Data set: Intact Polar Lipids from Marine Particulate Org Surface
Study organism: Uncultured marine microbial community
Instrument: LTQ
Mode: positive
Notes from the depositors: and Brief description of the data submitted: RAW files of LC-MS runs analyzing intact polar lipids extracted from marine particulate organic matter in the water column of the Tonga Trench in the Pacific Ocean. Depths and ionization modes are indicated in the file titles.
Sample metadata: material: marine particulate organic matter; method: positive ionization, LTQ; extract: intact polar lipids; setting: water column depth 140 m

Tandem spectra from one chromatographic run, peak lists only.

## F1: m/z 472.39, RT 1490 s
236.148: 97; 453.374: 271; 454.352: 999; 455.418: 208

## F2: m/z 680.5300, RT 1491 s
236.111: 261; 426.321: 84; 427.509: 55; 428.354: 999; 429.377: 337; 444.445: 55; 445.681: 84; 446.375: 872; 447.320: 315; 450.294: 109; 451.307: 96; 452.346: 923; 453.346: 234; 454.354: 72; 468.222: 75; 469.349: 77; 470.327: 839; 471.356: 219; 472.451: 53; 523.650: 69; 524.446: 296; 525.517: 63; 662.252: 521; 663.304: 222

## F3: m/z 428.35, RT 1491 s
144.012: 999; 145.028: 100; 162.060: 94; 200.006: 131; 341.258: 206; 384.333: 310; 385.440: 90

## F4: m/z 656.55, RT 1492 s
236.087: 142; 428.287: 999; 429.314: 307; 445.488: 76; 446.366: 951; 447.354: 203

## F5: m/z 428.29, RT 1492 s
144.023: 999; 145.112: 78; 162.013: 71; 200.127: 171; 218.122: 41; 341.245: 258; 342.222: 43; 384.387: 313; 385.384: 56

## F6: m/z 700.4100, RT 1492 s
236.202: 225; 448.310: 999; 449.316: 316; 450.328: 144; 451.411: 82; 452.362: 744; 453.450: 162; 466.298: 920; 467.322: 241; 468.321: 151; 469.344: 59; 470.334: 598; 471.424: 150; 496.367: 45; 545.470: 70

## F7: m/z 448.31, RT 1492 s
144.001: 999; 145.059: 46; 162.125: 114; 199.954: 214; 218.130: 69; 361.206: 312; 362.100: 52; 404.307: 450; 405.321: 144

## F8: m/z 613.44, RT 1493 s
289.265: 77; 327.247: 215; 329.233: 46; 344.331: 52; 345.205: 999; 347.264: 150; 557.399: 64; 595.414: 71

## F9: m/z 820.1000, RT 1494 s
264.867: 60; 295.316: 175; 502.481: 66; 512.413: 207; 513.654: 44; 522.463: 53; 523.597: 45; 530.432: 145; 540.459: 109; 548.287: 75; 581.384: 113; 593.523: 270; 594.493: 129; 625.520: 68; 629.203: 57; 646.637: 86; 647.640: 69; 679.306: 47; 691.432: 68; 717.568: 76; 731.480: 84; 758.915: 70; 759.601: 121; 760.469: 51; 761.351: 53; 783.475: 81; 801.297: 999; 802.428: 197

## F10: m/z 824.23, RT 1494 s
337.351: 79; 339.349: 78; 551.632: 42; 558.537: 40; 561.478: 88; 562.760: 207; 563.381: 530; 564.431: 280; 565.352: 999; 579.272: 313; 580.249: 174; 581.231: 643; 628.553: 225; 629.533: 289; 787.445: 44; 788.314: 43; 789.444: 50; 804.479: 46; 805.168: 378; 806.341: 402; 807.142: 948

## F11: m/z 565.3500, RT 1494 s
191.000: 96; 245.142: 51; 247.202: 405; 263.236: 49; 264.246: 50; 265.155: 691; 337.152: 72; 338.287: 138; 339.332: 999

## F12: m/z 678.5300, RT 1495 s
236.157: 105; 291.244: 97; 335.240: 41; 426.320: 93; 428.357: 360; 429.377: 93; 444.348: 43; 446.330: 345; 447.335: 97; 449.428: 43; 450.317: 238; 451.338: 52; 452.348: 75; 468.356: 159; 470.341: 86; 521.680: 139; 522.453: 597; 523.445: 697; 535.195: 41; 573.238: 41; 661.228: 999; 662.215: 209

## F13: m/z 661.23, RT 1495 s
190.932: 89; 221.157: 119; 235.214: 100; 247.213: 260; 255.213: 59; 265.005: 144; 279.039: 158; 289.283: 89; 291.225: 999; 296.926: 77; 299.147: 147; 304.995: 89; 309.198: 148; 317.234: 79; 323.103: 99; 335.161: 313; 343.159: 117; 353.051: 134; 361.363: 60; 397.115: 84; 441.287: 64; 449.043: 62; 491.359: 128; 535.253: 310; 573.211: 390; 616.835: 53; 617.463: 319; 618.588: 64

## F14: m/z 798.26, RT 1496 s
456.435: 80; 474.354: 41; 476.436: 68; 494.236: 48; 496.356: 55; 520.458: 57; 523.443: 75; 537.500: 116; 538.538: 252; 539.323: 414; 540.446: 205; 541.497: 78; 551.529: 46; 553.740: 41; 554.543: 55; 555.234: 296; 558.438: 239; 559.491: 83; 624.563: 160; 625.534: 285; 642.507: 79; 643.467: 236; 778.431: 73; 779.509: 87; 780.216: 485; 780.990: 999

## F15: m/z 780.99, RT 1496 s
257.111: 82; 308.890: 53; 311.044: 77; 312.233: 217; 317.215: 76; 318.239: 66; 331.400: 60; 457.194: 91; 476.310: 84; 502.408: 61; 507.321: 67; 526.421: 121; 531.644: 75; 535.438: 104; 536.525: 362; 537.462: 999; 538.356: 784; 539.227: 398; 543.841: 46; 553.119: 171; 554.281: 517; 555.457: 121; 666.147: 68; 688.026: 92; 736.396: 71; 762.390: 106; 764.253: 55; 771.665: 64

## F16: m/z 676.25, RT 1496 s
236.124: 78; 422.363: 58; 424.341: 50; 426.351: 101; 428.371: 119; 440.281: 54; 442.381: 51; 444.369: 82; 446.397: 104; 448.324: 139; 450.301: 49; 452.393: 80; 466.326: 114; 470.336: 77; 519.469: 59; 520.718: 90; 521.429: 999

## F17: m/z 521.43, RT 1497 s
163.145: 111; 191.090: 41; 193.133: 43; 209.181: 69; 211.159: 464; 237.173: 999; 283.230: 55; 285.228: 598; 286.208: 90; 299.339: 81; 447.443: 44

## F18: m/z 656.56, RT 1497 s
236.093: 129; 428.293: 999; 429.329: 234; 446.257: 947; 447.318: 222

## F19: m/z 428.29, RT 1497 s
143.994: 999; 145.082: 73; 162.067: 98; 200.056: 218; 218.167: 44; 341.225: 190; 342.210: 44; 384.268: 364; 385.421: 86

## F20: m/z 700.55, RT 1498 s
236.116: 218; 422.275: 43; 448.308: 999; 449.311: 307; 450.309: 223; 451.500: 150; 452.389: 685; 453.352: 196; 466.376: 922; 467.352: 296; 468.334: 225; 469.346: 129; 470.362: 633; 471.392: 126; 478.412: 63; 496.386: 83; 544.526: 69; 545.444: 127

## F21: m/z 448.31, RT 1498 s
144.034: 999; 145.120: 83; 162.109: 116; 200.110: 173; 218.175: 59; 361.225: 232; 362.340: 87; 404.320: 392; 405.394: 106

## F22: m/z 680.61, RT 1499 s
236.047: 277; 237.199: 47; 426.368: 64; 427.484: 60; 428.368: 899; 429.357: 348; 444.412: 81; 445.497: 85; 446.338: 812; 447.327: 313; 450.417: 60; 452.349: 777; 453.377: 291; 454.426: 49; 468.288: 42; 469.332: 85; 470.378: 903; 471.393: 241; 472.333: 57; 523.717: 84; 524.431: 340; 525.491: 79; 539.424: 44; 662.237: 999; 663.280: 362

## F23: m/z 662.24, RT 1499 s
193.081: 123; 218.099: 155; 235.082: 246; 247.220: 303; 255.053: 239; 265.229: 166; 279.150: 123; 279.941: 147; 291.279: 848; 292.228: 999; 299.230: 204; 305.025: 192; 310.167: 272; 317.250: 132; 318.205: 126; 335.389: 274; 336.146: 623; 353.174: 121; 379.235: 208; 404.367: 116; 535.423: 179; 536.381: 368; 551.139: 237; 574.274: 550; 602.725: 103; 607.405: 193; 618.264: 592; 632.252: 115

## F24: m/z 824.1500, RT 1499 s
263.184: 51; 337.312: 184; 338.339: 46; 339.350: 51; 540.471: 45; 543.005: 53; 558.460: 67; 561.413: 299; 562.665: 302; 563.307: 999; 564.321: 421; 565.313: 202; 566.284: 75; 579.273: 743; 580.274: 373; 581.418: 46; 628.511: 407; 629.526: 259; 669.334: 47; 787.433: 117; 788.443: 85; 804.598: 206; 805.245: 883; 806.199: 344; 807.140: 105

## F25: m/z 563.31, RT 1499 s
165.208: 55; 175.138: 53; 245.258: 415; 246.226: 51; 263.241: 537; 264.188: 80; 319.307: 184; 320.335: 68; 337.242: 999; 338.246: 215; 355.222: 63; 379.134: 52; 453.326: 45; 545.301: 65

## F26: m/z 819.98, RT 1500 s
295.257: 72; 512.454: 98; 522.329: 48; 530.457: 111; 581.268: 109; 593.463: 134; 624.017: 51; 625.336: 50; 646.812: 48; 691.403: 47; 759.257: 150; 760.331: 44; 783.273: 46; 801.339: 999; 802.552: 71

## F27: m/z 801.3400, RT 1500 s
341.272: 370; 353.284: 481; 386.107: 622; 451.183: 306; 477.206: 307; 493.450: 228; 496.686: 341; 500.549: 350; 505.119: 232; 514.551: 232; 548.294: 904; 563.049: 690; 565.034: 387; 579.617: 567; 593.302: 589; 607.165: 555; 628.987: 622; 659.326: 428; 674.568: 269; 713.365: 692; 744.366: 199; 746.285: 471; 757.075: 498; 765.418: 213; 771.804: 599; 782.915: 999; 783.659: 923; 784.499: 324

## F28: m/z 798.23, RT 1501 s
537.416: 116; 539.177: 610; 554.591: 59; 555.240: 356; 778.998: 52; 780.361: 356; 781.138: 999

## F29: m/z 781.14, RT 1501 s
311.164: 65; 313.258: 222; 318.146: 49; 465.400: 51; 513.408: 45; 530.539: 40; 536.546: 250; 537.448: 709; 538.238: 340; 539.288: 999; 553.355: 93; 554.258: 74; 555.135: 444; 762.275: 61

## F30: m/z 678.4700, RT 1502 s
236.125: 74; 291.271: 74; 426.335: 71; 428.375: 235; 429.357: 70; 444.380: 64; 446.386: 261; 447.373: 71; 450.339: 133; 451.383: 45; 452.399: 55; 468.312: 111; 470.405: 67; 521.444: 82; 522.488: 582; 523.453: 386; 661.252: 999; 662.346: 78

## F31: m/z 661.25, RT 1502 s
193.150: 53; 211.117: 43; 221.125: 124; 235.095: 129; 247.200: 105; 255.128: 72; 265.100: 80; 291.192: 999; 299.130: 67; 305.153: 84; 309.089: 119; 315.073: 46; 317.253: 129; 335.067: 315; 343.108: 59; 353.171: 69; 361.168: 43; 397.163: 49; 449.182: 42; 529.379: 75; 535.240: 220; 554.966: 59; 573.353: 226; 617.398: 307; 643.149: 44

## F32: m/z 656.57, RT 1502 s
236.086: 121; 428.294: 999; 429.342: 257; 446.275: 927; 447.335: 227

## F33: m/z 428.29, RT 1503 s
144.045: 999; 145.098: 91; 162.022: 82; 200.059: 184; 218.151: 44; 341.344: 265; 342.321: 56; 384.324: 368; 385.419: 100

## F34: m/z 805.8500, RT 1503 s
236.112: 118; 385.183: 186; 476.322: 299; 478.429: 130; 494.364: 484; 495.405: 157; 496.441: 125; 502.314: 999; 503.264: 281; 510.468: 307; 520.448: 824; 521.442: 237; 522.639: 123; 524.424: 165; 528.353: 810; 542.450: 133; 546.414: 298; 578.589: 219; 611.460: 141; 632.496: 133; 649.539: 155; 663.394: 160; 664.526: 134; 768.549: 117; 786.695: 480; 787.480: 359; 788.444: 223; 795.608: 112

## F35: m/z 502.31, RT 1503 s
144.053: 999; 154.100: 40; 162.038: 138; 166.076: 125; 170.802: 111; 174.082: 106; 175.080: 198; 187.034: 137; 195.122: 330; 199.244: 114; 199.985: 459; 223.174: 44; 227.043: 86; 239.081: 252; 270.305: 134; 279.216: 160; 291.098: 142; 292.873: 75; 352.423: 140; 355.420: 102; 415.284: 579; 416.347: 105; 418.369: 67; 458.377: 621; 459.527: 127; 483.721: 104; 484.368: 473; 485.291: 166

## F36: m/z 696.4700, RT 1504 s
236.179: 113; 448.321: 999; 449.314: 242; 466.298: 824; 467.249: 202

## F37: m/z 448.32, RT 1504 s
143.971: 999; 145.002: 45; 162.070: 120; 200.031: 220; 218.123: 43; 361.192: 267; 404.340: 349; 405.379: 66

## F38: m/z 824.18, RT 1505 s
263.201: 66; 337.294: 136; 338.289: 67; 339.414: 65; 540.497: 44; 542.818: 58; 558.522: 49; 561.463: 313; 562.674: 305; 563.302: 999; 564.283: 378; 565.291: 174; 566.313: 51; 579.227: 577; 580.252: 389; 581.275: 45; 628.521: 207; 629.491: 227; 787.375: 107; 788.486: 79; 804.432: 118; 805.152: 828; 806.103: 448; 807.162: 82

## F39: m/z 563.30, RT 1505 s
175.205: 51; 189.045: 58; 191.100: 50; 245.174: 387; 246.219: 76; 263.270: 684; 264.328: 87; 264.950: 83; 305.344: 90; 319.141: 153; 320.189: 67; 337.282: 999; 338.343: 344; 353.336: 82; 379.224: 55; 453.247: 53; 545.335: 51

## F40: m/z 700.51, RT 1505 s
236.113: 275; 237.209: 49; 422.416: 63; 448.304: 999; 449.288: 466; 450.331: 390; 451.357: 281; 452.383: 813; 453.364: 156; 466.351: 992; 467.364: 410; 468.355: 340; 469.313: 221; 470.353: 629; 471.344: 133; 478.455: 76; 496.359: 76; 544.472: 144; 545.534: 199

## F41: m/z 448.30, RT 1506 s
144.093: 999; 145.041: 94; 162.155: 82; 200.135: 173; 218.179: 50; 361.205: 225; 362.282: 60; 404.382: 319; 405.348: 95

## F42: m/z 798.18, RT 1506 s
537.370: 94; 538.572: 73; 539.281: 338; 554.575: 79; 555.268: 252; 779.064: 63; 780.777: 999

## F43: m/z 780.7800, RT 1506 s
237.162: 63; 311.351: 89; 312.194: 78; 313.300: 57; 314.364: 48; 317.307: 88; 439.688: 56; 532.933: 49; 535.437: 320; 536.529: 999; 537.334: 793; 538.369: 734; 539.272: 50; 540.294: 104; 552.903: 162; 553.612: 143; 554.284: 747; 625.727: 90; 679.142: 71; 716.717: 60; 752.592: 56; 763.445: 76

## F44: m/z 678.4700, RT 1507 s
236.128: 72; 291.208: 88; 426.375: 57; 428.375: 190; 429.433: 54; 444.366: 58; 446.400: 184; 447.452: 70; 450.371: 103; 452.415: 42; 468.301: 84; 470.465: 43; 521.421: 52; 522.486: 503; 523.404: 384; 661.296: 999; 662.277: 162

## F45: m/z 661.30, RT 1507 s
193.067: 53; 209.056: 63; 219.040: 43; 221.082: 123; 235.034: 228; 247.223: 131; 255.092: 150; 261.269: 57; 265.177: 109; 279.160: 97; 291.147: 999; 299.098: 83; 309.052: 224; 317.209: 130; 323.127: 61; 335.209: 322; 343.025: 89; 353.328: 45; 359.163: 72; 361.071: 45; 441.132: 82; 442.043: 99; 485.316: 51; 529.312: 116; 535.304: 254; 544.122: 58; 573.418: 265; 617.334: 387

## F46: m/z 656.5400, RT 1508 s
236.112: 122; 428.271: 999; 429.310: 232; 445.469: 51; 446.384: 918; 447.388: 206

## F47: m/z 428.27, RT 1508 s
144.076: 999; 145.014: 82; 162.096: 86; 200.106: 181; 341.239: 212; 384.371: 277; 385.435: 96

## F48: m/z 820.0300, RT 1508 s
295.325: 51; 386.171: 49; 548.308: 44; 549.308: 53; 581.224: 55; 593.569: 55; 625.157: 90; 759.583: 52; 783.173: 41; 800.833: 249; 801.433: 999; 802.383: 179

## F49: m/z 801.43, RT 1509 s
247.010: 132; 295.270: 172; 341.354: 113; 342.062: 275; 353.056: 189; 386.234: 250; 387.327: 319; 441.987: 155; 484.520: 115; 487.261: 197; 490.278: 123; 504.183: 119; 530.310: 384; 537.372: 149; 545.320: 189; 547.508: 220; 548.267: 712; 549.391: 152; 593.411: 189; 625.295: 147; 688.406: 123; 713.306: 286; 757.360: 214; 766.436: 189; 773.458: 145; 782.401: 289; 783.481: 999; 784.514: 257

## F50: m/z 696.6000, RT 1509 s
236.177: 107; 448.341: 999; 449.338: 227; 466.329: 845; 467.273: 211

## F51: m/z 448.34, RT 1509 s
143.988: 999; 145.084: 66; 162.084: 104; 200.176: 240; 218.086: 71; 361.174: 211; 404.268: 381; 405.423: 101
